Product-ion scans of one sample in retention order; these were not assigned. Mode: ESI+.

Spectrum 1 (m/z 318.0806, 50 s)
83.089 / 10
110.068 / 9
135.940 / 11
177.004 / 10
178.073 / 10
193.000 / 10
235.035 / 14
236.044 / 11
272.046 / 87
290.060 / 31
293.024 / 14
295.060 / 100
311.030 / 22
313.075 / 16

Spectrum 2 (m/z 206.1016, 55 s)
118.065 / 11
130.064 / 7
132.082 / 5
143.074 / 5
144.079 / 10
146.059 / 28
147.061 / 5
188.071 / 100
189.073 / 11

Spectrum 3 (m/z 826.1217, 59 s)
188.072 / 38
189.073 / 12
205.098 / 65
206.105 / 22
208.930 / 12
474.542 / 10
478.005 / 11
488.983 / 12
504.065 / 15
546.566 / 10
622.027 / 100
623.036 / 31
624.065 / 15
664.473 / 11

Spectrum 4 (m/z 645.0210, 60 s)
132.087 / 30
332.215 / 27
337.069 / 30
375.005 / 32
388.336 / 38
438.741 / 28
472.998 / 28
477.937 / 28
506.058 / 36
509.174 / 38
519.340 / 31
591.544 / 33
602.489 / 31
645.013 / 100

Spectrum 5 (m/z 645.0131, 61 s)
173.014 / 36
192.076 / 51
242.025 / 42
324.937 / 47
333.078 / 37
410.084 / 42
429.468 / 44
444.523 / 42
467.885 / 54
487.579 / 54
518.147 / 51
563.923 / 46
571.581 / 58
645.010 / 100

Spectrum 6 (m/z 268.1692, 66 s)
95.086 / 13
107.892 / 23
137.060 / 47
149.012 / 17
171.004 / 12
172.953 / 16
179.068 / 15
185.094 / 17
208.038 / 15
209.103 / 20
215.015 / 16
223.083 / 14
247.140 / 13
250.148 / 100

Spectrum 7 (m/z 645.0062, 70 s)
297.919 / 26
307.212 / 46
368.909 / 28
372.897 / 35
397.158 / 31
443.022 / 30
485.144 / 48
485.953 / 47
506.995 / 31
512.901 / 28
519.549 / 38
521.061 / 27
597.815 / 65
645.004 / 100

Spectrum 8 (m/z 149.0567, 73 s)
89.019 / 7
97.989 / 12
100.022 / 10
105.032 / 23
115.044 / 6
121.026 / 12
122.016 / 8
126.994 / 8
130.084 / 9
131.027 / 7
132.004 / 26
135.037 / 10
140.021 / 5
149.060 / 100

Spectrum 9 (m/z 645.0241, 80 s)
250.942 / 52
279.834 / 46
368.079 / 100
372.116 / 44
422.945 / 64
433.396 / 54
495.941 / 44
505.471 / 52
525.618 / 44
526.344 / 46
528.709 / 60
564.251 / 52
567.876 / 52
615.322 / 46

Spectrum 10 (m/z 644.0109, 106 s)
160.927 / 9
168.064 / 9
168.081 / 9
188.028 / 8
203.013 / 8
416.781 / 9
473.061 / 8
488.059 / 8
502.788 / 9
509.750 / 8
512.394 / 10
555.497 / 11
633.185 / 8
644.010 / 100

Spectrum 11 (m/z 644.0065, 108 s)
337.095 / 9
370.425 / 9
453.706 / 10
469.839 / 9
529.617 / 10
539.229 / 10
561.217 / 11
576.812 / 10
582.019 / 10
616.002 / 9
622.044 / 12
641.023 / 10
641.326 / 9
644.012 / 100

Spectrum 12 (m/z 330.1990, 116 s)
86.096 / 100
126.054 / 27
149.056 / 43
156.076 / 78
183.129 / 33
183.153 / 48
185.157 / 30
211.142 / 61
254.010 / 33
255.149 / 33
274.154 / 30
279.942 / 28
293.943 / 23
330.199 / 64

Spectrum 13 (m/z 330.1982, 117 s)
86.095 / 52
110.071 / 22
126.057 / 43
149.061 / 25
156.075 / 73
183.150 / 100
195.112 / 19
211.150 / 40
212.153 / 17
215.143 / 17
225.128 / 26
255.146 / 28
274.156 / 75
312.191 / 19

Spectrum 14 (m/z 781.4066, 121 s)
141.110 / 8
171.111 / 9
187.107 / 39
199.111 / 24
339.199 / 8
355.197 / 14
367.196 / 21
403.174 / 7
456.256 / 11
520.303 / 7
535.289 / 8
541.121 / 7
553.311 / 20
781.409 / 100

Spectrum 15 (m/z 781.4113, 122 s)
169.096 / 9
187.108 / 37
297.157 / 8
355.196 / 28
367.199 / 13
513.684 / 8
553.252 / 10
553.294 / 11
554.290 / 8
598.520 / 8
617.058 / 8
631.050 / 8
678.644 / 9
781.410 / 100

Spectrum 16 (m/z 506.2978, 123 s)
112.990 / 8
139.014 / 9
167.120 / 16
215.139 / 36
294.164 / 8
312.194 / 44
336.038 / 10
357.097 / 9
384.066 / 8
391.887 / 9
409.247 / 25
426.117 / 9
457.998 / 8
506.304 / 100

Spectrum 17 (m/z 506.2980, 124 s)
155.106 / 8
195.095 / 9
195.113 / 14
204.083 / 7
215.137 / 42
216.143 / 13
312.192 / 33
394.138 / 8
409.244 / 15
448.010 / 7
477.109 / 8
490.210 / 7
503.448 / 8
506.295 / 100

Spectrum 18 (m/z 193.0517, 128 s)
118.061 / 5
125.030 / 5
128.051 / 22
132.045 / 14
132.088 / 5
133.102 / 5
135.046 / 4
146.061 / 100
147.060 / 11
157.103 / 5
161.028 / 6
162.004 / 8
174.056 / 37

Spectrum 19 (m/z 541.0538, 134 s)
156.011 / 58
271.033 / 100
272.035 / 14
273.017 / 9

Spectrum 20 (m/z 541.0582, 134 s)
156.011 / 39
271.033 / 100
272.037 / 18
273.024 / 4
422.228 / 4
453.696 / 4
507.490 / 4

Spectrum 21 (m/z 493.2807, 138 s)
129.138 / 7
142.993 / 5
147.045 / 15
177.055 / 9
251.076 / 10
265.090 / 9
275.177 / 8
315.184 / 6
331.260 / 6
349.263 / 14
375.236 / 7
389.257 / 6
490.224 / 6
493.286 / 100

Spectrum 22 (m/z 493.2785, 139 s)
120.057 / 8
129.137 / 12
147.044 / 18
155.120 / 16
214.195 / 13
229.205 / 9
244.287 / 8
251.071 / 11
252.074 / 7
265.084 / 16
348.130 / 13
375.258 / 7
490.201 / 8
493.280 / 100

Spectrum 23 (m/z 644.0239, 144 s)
186.080 / 38
203.106 / 51
204.090 / 88
230.113 / 54
245.156 / 45
289.160 / 38
310.055 / 35
416.931 / 34
474.146 / 38
491.675 / 33
539.350 / 40
567.349 / 40
641.002 / 100
641.494 / 50

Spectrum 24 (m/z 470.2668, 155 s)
145.025 / 14
149.062 / 10
177.052 / 30
178.060 / 10
206.122 / 15
207.068 / 8
276.217 / 8
294.225 / 26
306.019 / 9
323.092 / 14
324.230 / 24
394.430 / 9
454.236 / 10
470.261 / 100

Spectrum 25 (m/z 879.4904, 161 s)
147.043 / 4
206.119 / 16
277.192 / 9
294.218 / 20
295.226 / 5
440.192 / 7
440.254 / 100
441.260 / 28

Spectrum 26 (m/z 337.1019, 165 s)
110.972 / 51
145.994 / 46
146.064 / 46
148.048 / 46
162.984 / 58
181.031 / 74
190.003 / 53
221.109 / 47
266.113 / 53
278.072 / 47
285.041 / 47
296.153 / 49
301.086 / 100
334.822 / 47

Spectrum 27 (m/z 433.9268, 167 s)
119.053 / 8
147.018 / 7
147.045 / 100
177.017 / 7
204.102 / 56
214.055 / 5
218.106 / 5
221.128 / 7
265.099 / 5
275.173 / 12
292.204 / 63
313.074 / 7
344.122 / 5
421.217 / 5

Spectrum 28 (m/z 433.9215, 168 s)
119.049 / 20
129.140 / 5
143.125 / 4
147.044 / 100
204.103 / 61
265.085 / 6
275.175 / 10
288.172 / 5
292.201 / 31
339.103 / 4

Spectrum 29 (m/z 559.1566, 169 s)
162.055 / 100
163.060 / 16
208.063 / 27
214.053 / 10
230.161 / 12
234.102 / 12
316.082 / 11
326.985 / 10
334.095 / 43
352.111 / 27
354.992 / 11
395.071 / 11
492.065 / 12
495.580 / 13

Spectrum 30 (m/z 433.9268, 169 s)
119.048 / 22
147.043 / 100
168.144 / 10
197.131 / 10
197.167 / 10
203.117 / 12
204.102 / 76
236.132 / 10
268.184 / 10
275.180 / 17
292.201 / 44
345.205 / 10
351.107 / 11
415.100 / 11

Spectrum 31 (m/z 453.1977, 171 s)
125.092 / 9
127.041 / 11
140.072 / 8
182.081 / 8
188.147 / 9
288.962 / 8
325.061 / 14
326.145 / 8
337.718 / 10
345.152 / 8
383.061 / 9
392.124 / 20
434.210 / 9
453.203 / 100

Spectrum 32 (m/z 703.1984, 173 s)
109.032 / 11
147.043 / 23
162.055 / 100
175.105 / 11
190.049 / 50
208.058 / 16
298.034 / 11
334.091 / 12
335.106 / 10
447.133 / 15
504.392 / 10
526.989 / 11
644.018 / 25
703.200 / 62

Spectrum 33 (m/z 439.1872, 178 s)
137.060 / 15
147.045 / 11
201.061 / 17
224.027 / 9
227.163 / 11
229.158 / 9
293.133 / 11
304.942 / 10
323.091 / 14
324.097 / 11
339.125 / 10
422.158 / 13
434.432 / 10
439.189 / 100

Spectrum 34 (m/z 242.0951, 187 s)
85.063 / 6
95.045 / 7
122.034 / 7
125.867 / 8
137.055 / 10
152.055 / 6
158.984 / 6
177.005 / 7
197.014 / 12
198.020 / 7
209.949 / 10
214.070 / 19
238.030 / 13
242.096 / 100

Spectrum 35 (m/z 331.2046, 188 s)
105.046 / 13
143.037 / 15
149.062 / 100
150.065 / 21
186.120 / 16
233.959 / 12
251.940 / 15
273.111 / 12
285.109 / 17
319.052 / 12
328.936 / 13
329.028 / 16
329.171 / 18
329.197 / 29

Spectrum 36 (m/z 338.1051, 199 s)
81.070 / 81
121.068 / 68
142.073 / 89
173.087 / 68
193.005 / 76
249.035 / 78
257.153 / 65
266.032 / 100
291.168 / 81
293.070 / 86
311.105 / 70
313.195 / 65
319.022 / 65
334.688 / 84

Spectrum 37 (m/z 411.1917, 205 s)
117.033 / 11
145.031 / 45
147.026 / 9
147.044 / 15
166.130 / 10
177.055 / 100
235.141 / 32
237.974 / 8
265.157 / 35
300.904 / 8
331.222 / 9
390.069 / 8
393.058 / 8
411.196 / 61

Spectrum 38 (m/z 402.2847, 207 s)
85.026 / 7
95.085 / 7
137.052 / 14
201.015 / 7
255.147 / 7
272.126 / 7
277.954 / 6
355.993 / 7
356.166 / 6
358.088 / 8
369.014 / 7
372.685 / 8
375.044 / 9
402.286 / 100

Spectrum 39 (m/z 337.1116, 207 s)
95.048 / 39
137.002 / 31
145.052 / 39
158.082 / 26
164.044 / 52
180.077 / 26
196.009 / 44
224.964 / 27
240.213 / 36
267.099 / 29
278.956 / 42
283.102 / 31
331.220 / 100
335.221 / 51

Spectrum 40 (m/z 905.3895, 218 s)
207.061 / 100
305.053 / 53
343.164 / 53
405.068 / 62
569.801 / 72
597.240 / 55
656.442 / 60
663.099 / 66
722.436 / 57
725.147 / 59
748.856 / 62
790.729 / 64
809.949 / 74
814.316 / 57

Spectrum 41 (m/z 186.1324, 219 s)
79.020 / 7
107.042 / 8
109.015 / 8
127.049 / 7
127.089 / 10
143.996 / 22
145.105 / 8
157.955 / 10
161.970 / 8
163.116 / 100
164.120 / 18
177.110 / 8
181.127 / 89
186.135 / 22

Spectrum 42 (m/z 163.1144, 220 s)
107.015 / 29
117.068 / 25
119.020 / 20
127.103 / 35
134.978 / 27
137.056 / 78
140.055 / 39
149.061 / 25
151.038 / 28
151.063 / 23
152.990 / 22
153.069 / 22
160.071 / 94
163.114 / 100

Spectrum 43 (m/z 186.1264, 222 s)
80.020 / 6
84.958 / 6
94.040 / 8
98.984 / 6
99.062 / 14
127.093 / 7
128.095 / 6
145.103 / 16
163.116 / 100
163.944 / 7
180.023 / 8
181.011 / 10
181.128 / 46
186.130 / 29

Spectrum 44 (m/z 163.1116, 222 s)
105.032 / 25
128.023 / 19
128.055 / 47
137.055 / 82
142.144 / 29
149.066 / 100
151.068 / 74
152.986 / 39
153.057 / 20
160.058 / 42

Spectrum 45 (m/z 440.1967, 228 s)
139.112 / 8
145.030 / 31
149.053 / 10
174.062 / 8
177.055 / 100
178.055 / 16
213.973 / 8
225.060 / 8
248.129 / 8
296.996 / 9
323.099 / 17
356.007 / 8
361.110 / 8
438.192 / 14

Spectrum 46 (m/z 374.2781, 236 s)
95.087 / 4
131.084 / 4
145.099 / 5
147.117 / 6
171.116 / 6
173.134 / 4
213.164 / 7
247.172 / 5
313.219 / 4
355.265 / 100
356.268 / 30
357.274 / 5
374.279 / 10

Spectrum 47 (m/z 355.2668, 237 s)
108.087 / 14
119.088 / 9
133.103 / 12
134.897 / 9
186.959 / 8
197.089 / 8
209.157 / 9
227.142 / 8
245.198 / 10
247.169 / 12
296.092 / 8
305.138 / 10
310.938 / 9
355.262 / 100

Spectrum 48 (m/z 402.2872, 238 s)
133.970 / 6
137.132 / 13
144.083 / 5
162.145 / 5
163.150 / 6
171.115 / 5
215.017 / 5
241.178 / 12
268.010 / 8
377.999 / 7
396.177 / 5
400.132 / 6
400.269 / 10
402.285 / 100

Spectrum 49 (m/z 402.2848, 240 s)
133.969 / 7
144.068 / 8
144.105 / 8
155.140 / 14
163.129 / 6
223.106 / 7
231.073 / 8
241.209 / 9
333.232 / 7
341.235 / 7
373.251 / 9
400.218 / 7
400.257 / 7
402.286 / 100

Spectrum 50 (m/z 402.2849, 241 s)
86.099 / 9
129.095 / 9
155.144 / 18
177.172 / 13
178.013 / 10
202.096 / 17
221.157 / 12
266.057 / 9
292.086 / 11
311.966 / 11
315.026 / 9
341.139 / 10
384.031 / 10
402.286 / 100

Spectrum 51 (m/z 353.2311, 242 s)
131.089 / 9
137.057 / 8
167.046 / 11
175.111 / 8
175.157 / 8
183.135 / 8
216.056 / 8
221.082 / 9
298.127 / 9
299.132 / 9
331.226 / 9
343.155 / 9
351.215 / 10
353.231 / 100

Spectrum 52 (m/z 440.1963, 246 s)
117.027 / 10
145.027 / 35
160.134 / 10
177.056 / 100
178.057 / 26
205.065 / 9
247.076 / 10
265.087 / 9
325.107 / 12
326.120 / 10
358.992 / 11
379.822 / 9
438.406 / 12
440.197 / 11

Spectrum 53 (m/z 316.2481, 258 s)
85.027 / 55
88.996 / 5
130.048 / 6
149.060 / 24
150.056 / 6
155.141 / 12
157.097 / 8
162.924 / 5
164.122 / 6
168.103 / 6
243.890 / 5
257.176 / 18
284.687 / 5
316.253 / 100

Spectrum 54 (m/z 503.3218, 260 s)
95.087 / 9
121.028 / 8
127.111 / 8
131.089 / 10
162.116 / 11
188.110 / 8
230.847 / 7
241.134 / 7
353.257 / 8
361.687 / 7
376.950 / 7
445.431 / 8
500.309 / 7
503.322 / 100

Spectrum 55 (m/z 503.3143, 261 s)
83.089 / 7
135.048 / 9
211.050 / 8
222.976 / 7
250.251 / 9
295.151 / 9
335.173 / 7
353.130 / 6
355.015 / 7
382.957 / 11
454.109 / 8
458.792 / 7
500.361 / 7
503.319 / 100

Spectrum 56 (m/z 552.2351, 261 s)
215.075 / 5
298.347 / 8
329.028 / 4
330.045 / 4
395.225 / 5
413.241 / 8
431.232 / 9
494.185 / 5
503.238 / 4
511.200 / 9
529.215 / 16
530.216 / 5
531.214 / 5
550.629 / 100

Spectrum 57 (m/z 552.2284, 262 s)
298.348 / 9
337.114 / 5
431.246 / 6
529.223 / 12
530.230 / 4
550.629 / 100

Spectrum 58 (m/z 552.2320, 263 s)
147.115 / 4
298.348 / 5
395.225 / 6
413.238 / 13
511.206 / 4
512.207 / 5
529.218 / 21
530.220 / 5
550.572 / 5
550.628 / 100

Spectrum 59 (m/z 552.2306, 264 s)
298.348 / 4
395.220 / 10
396.224 / 6
413.238 / 7
431.247 / 7
493.186 / 6
511.201 / 14
529.215 / 18
530.215 / 6
550.629 / 100

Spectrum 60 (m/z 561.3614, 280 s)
142.019 / 8
149.002 / 8
168.110 / 10
231.214 / 8
287.117 / 9
331.206 / 9
367.343 / 17
407.239 / 9
446.168 / 8
456.084 / 10
457.984 / 10
467.241 / 9
544.305 / 8
561.359 / 100

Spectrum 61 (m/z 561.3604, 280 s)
145.027 / 4
145.098 / 5
167.015 / 4
318.078 / 6
367.333 / 8
435.833 / 5
482.437 / 4
517.070 / 5
518.003 / 5
523.771 / 5
530.493 / 5
550.168 / 5
559.386 / 6
561.363 / 100

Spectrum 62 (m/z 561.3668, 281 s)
141.019 / 11
178.977 / 7
187.002 / 6
267.265 / 7
303.232 / 6
313.127 / 10
367.338 / 8
368.331 / 6
401.340 / 6
417.343 / 5
483.465 / 6
559.259 / 11
559.641 / 7
561.363 / 100

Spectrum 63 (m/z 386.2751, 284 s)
81.068 / 64
95.053 / 44
95.086 / 100
133.104 / 78
147.115 / 66
158.965 / 45
165.162 / 55
166.165 / 60
205.104 / 41
250.943 / 52
310.076 / 62
353.236 / 41
367.335 / 75
384.264 / 75

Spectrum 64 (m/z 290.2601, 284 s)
85.027 / 11
86.103 / 12
152.037 / 13
164.999 / 11
199.118 / 14
215.022 / 11
242.249 / 100
243.255 / 12
248.942 / 12
272.139 / 13
273.157 / 14
274.040 / 12
277.120 / 13
279.030 / 10

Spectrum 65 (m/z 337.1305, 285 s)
84.081 / 73
145.051 / 79
178.094 / 67
187.080 / 70
198.975 / 58
253.122 / 100
255.936 / 85
274.065 / 61
315.041 / 64
315.121 / 64
322.076 / 82
325.121 / 61
333.148 / 91
335.217 / 76

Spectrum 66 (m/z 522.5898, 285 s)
88.037 / 58
173.135 / 55
243.182 / 45
263.201 / 45
270.320 / 50
318.813 / 53
341.267 / 43
341.298 / 100
394.884 / 47
408.127 / 83
411.244 / 40
481.573 / 45
504.320 / 42
520.729 / 53

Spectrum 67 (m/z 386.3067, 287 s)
109.103 / 100
123.117 / 35
143.014 / 25
159.107 / 27
183.174 / 61
186.815 / 31
194.161 / 26
194.944 / 27
224.995 / 25
279.006 / 33
297.991 / 24
349.994 / 26
361.879 / 35
384.390 / 25

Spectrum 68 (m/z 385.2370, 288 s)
97.106 / 34
165.171 / 30
202.952 / 27
260.966 / 31
288.139 / 28
326.054 / 27
341.116 / 34
360.242 / 29
361.034 / 27
365.018 / 29
369.109 / 27
383.254 / 53
383.340 / 52
385.233 / 100

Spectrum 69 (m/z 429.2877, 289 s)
137.100 / 11
159.006 / 11
197.059 / 9
197.131 / 9
202.047 / 9
227.038 / 15
230.137 / 10
309.245 / 10
365.006 / 9
371.212 / 9
382.147 / 10
411.292 / 10
413.308 / 10
429.285 / 100

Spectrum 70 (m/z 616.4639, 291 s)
117.094 / 57
241.947 / 48
243.946 / 63
245.939 / 42
247.933 / 58
248.921 / 69
269.938 / 52
287.944 / 65
290.929 / 57
351.960 / 60
393.973 / 100
540.014 / 91
558.012 / 39
616.456 / 89

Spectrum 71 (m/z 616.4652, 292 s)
117.088 / 43
212.916 / 34
243.938 / 73
244.924 / 44
245.938 / 38
267.945 / 41
274.934 / 39
289.947 / 49
393.973 / 67
455.986 / 54
477.991 / 42
539.996 / 38
599.441 / 67
616.457 / 100

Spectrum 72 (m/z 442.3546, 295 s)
119.059 / 10
139.112 / 10
163.152 / 12
178.042 / 13
182.132 / 10
195.139 / 12
249.120 / 11
256.146 / 13
294.222 / 10
341.211 / 10
341.246 / 21
363.152 / 12
439.435 / 12
442.356 / 100

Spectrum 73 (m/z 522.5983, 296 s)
95.086 / 5
148.122 / 5
165.085 / 5
184.072 / 5
226.104 / 6
239.059 / 7
268.053 / 5
271.323 / 5
329.041 / 5
333.825 / 5
336.978 / 5
341.301 / 6
475.866 / 5
522.596 / 100

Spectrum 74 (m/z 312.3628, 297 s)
87.070 / 7
121.060 / 9
123.002 / 8
125.097 / 8
127.020 / 7
149.063 / 10
149.094 / 7
153.129 / 7
199.132 / 6
249.132 / 8
252.009 / 8
265.139 / 7
272.017 / 8
312.362 / 100

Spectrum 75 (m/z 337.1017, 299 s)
95.086 / 3
136.930 / 4
164.986 / 4
191.022 / 3
203.063 / 4
224.940 / 3
240.071 / 4
244.082 / 4
250.941 / 4
255.096 / 4
319.097 / 4
331.218 / 12
335.217 / 10
337.105 / 100

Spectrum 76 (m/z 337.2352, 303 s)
150.067 / 10
162.993 / 12
183.215 / 10
195.172 / 10
205.009 / 14
220.838 / 10
251.988 / 10
267.746 / 11
299.084 / 19
299.946 / 17
313.207 / 15
316.142 / 10
335.219 / 10
337.232 / 100

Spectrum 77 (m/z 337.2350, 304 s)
101.101 / 6
115.022 / 5
162.006 / 6
173.018 / 5
231.216 / 6
241.112 / 4
259.215 / 5
280.073 / 5
299.957 / 7
316.045 / 5
320.692 / 5
331.228 / 8
335.220 / 15
337.236 / 100

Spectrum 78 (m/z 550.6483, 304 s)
164.058 / 9
254.084 / 12
293.140 / 9
296.332 / 10
298.346 / 100
299.350 / 28
321.173 / 9
390.210 / 11
464.501 / 9
472.168 / 8
495.119 / 8
517.582 / 9
546.249 / 8
547.378 / 11

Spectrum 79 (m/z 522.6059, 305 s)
81.069 / 4
109.024 / 4
144.098 / 5
265.226 / 4
301.013 / 5
375.296 / 5
381.012 / 5
393.025 / 4
450.030 / 4
463.182 / 4
465.212 / 4
470.138 / 5
509.248 / 4
522.598 / 100

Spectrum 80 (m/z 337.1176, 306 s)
99.989 / 46
123.038 / 33
188.971 / 32
194.096 / 29
197.056 / 32
218.026 / 33
235.050 / 28
247.120 / 35
301.066 / 32
313.171 / 30
313.210 / 36
323.046 / 46
331.217 / 100
335.217 / 71

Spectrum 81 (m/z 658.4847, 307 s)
84.959 / 8
87.077 / 7
107.033 / 8
117.090 / 100
175.134 / 33
201.013 / 9
233.176 / 48
252.230 / 7
291.216 / 23
347.205 / 7
349.265 / 12
542.358 / 7
565.026 / 7
656.568 / 8

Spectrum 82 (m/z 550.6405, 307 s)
77.008 / 8
159.041 / 6
184.201 / 7
298.347 / 100
299.349 / 24
333.051 / 7
385.112 / 7
386.819 / 8
392.234 / 6
475.907 / 7
479.137 / 8
503.242 / 13
518.090 / 6
534.315 / 9

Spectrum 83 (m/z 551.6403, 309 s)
211.019 / 2
222.031 / 2
229.133 / 2
296.337 / 2
298.347 / 31
299.348 / 6
336.969 / 2
337.123 / 2
410.128 / 2
490.955 / 2
507.351 / 2
513.111 / 2
549.621 / 2
551.635 / 100

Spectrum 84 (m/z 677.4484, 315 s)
110.072 / 6
146.090 / 7
175.134 / 6
300.291 / 7
320.141 / 7
365.154 / 8
456.031 / 7
481.018 / 7
499.333 / 6
606.167 / 6
621.772 / 7
622.652 / 6
674.412 / 10
677.443 / 100

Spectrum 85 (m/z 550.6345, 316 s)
120.997 / 1
185.092 / 1
199.093 / 1
296.333 / 1
298.348 / 9
299.352 / 2
315.269 / 1
320.114 / 1
339.233 / 1
408.749 / 1
415.063 / 1
466.001 / 1
548.615 / 1
550.630 / 100

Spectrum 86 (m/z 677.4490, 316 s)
164.923 / 4
204.932 / 4
323.014 / 4
347.004 / 4
357.239 / 4
393.125 / 4
435.222 / 4
492.248 / 6
538.528 / 4
538.903 / 4
553.768 / 4
631.016 / 7
647.310 / 4
677.444 / 100

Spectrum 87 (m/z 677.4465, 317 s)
101.094 / 3
197.986 / 4
258.874 / 3
294.016 / 3
319.229 / 3
358.965 / 3
398.246 / 3
422.127 / 4
448.767 / 5
536.564 / 3
587.942 / 3
658.513 / 4
667.018 / 4
677.448 / 100

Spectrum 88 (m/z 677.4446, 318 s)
115.906 / 6
271.024 / 5
300.932 / 5
313.001 / 5
337.111 / 11
372.963 / 5
391.240 / 6
412.202 / 6
499.136 / 5
565.254 / 6
629.308 / 5
632.956 / 6
638.317 / 5
677.442 / 100

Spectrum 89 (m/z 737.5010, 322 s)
152.019 / 4
165.107 / 4
184.072 / 10
204.972 / 5
311.088 / 4
353.194 / 4
380.987 / 4
419.283 / 4
541.006 / 6
553.582 / 4
661.016 / 5
697.019 / 4
726.911 / 4
737.504 / 100

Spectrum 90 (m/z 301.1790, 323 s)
103.094 / 33
105.033 / 26
114.950 / 29
122.013 / 27
167.141 / 26
168.990 / 39
237.096 / 24
244.057 / 31
253.260 / 35
255.228 / 24
279.103 / 37
282.282 / 100
284.291 / 89
301.179 / 92

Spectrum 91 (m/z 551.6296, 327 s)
233.092 / 1
296.333 / 4
298.349 / 21
551.634 / 100

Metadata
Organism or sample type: Homo sapiens
Mass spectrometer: impact
Material: feces
Time: day 12
Clinical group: healthy
Method: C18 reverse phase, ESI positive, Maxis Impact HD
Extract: ethanol-water (9:1)
Data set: Malawi Legume Study
Accession: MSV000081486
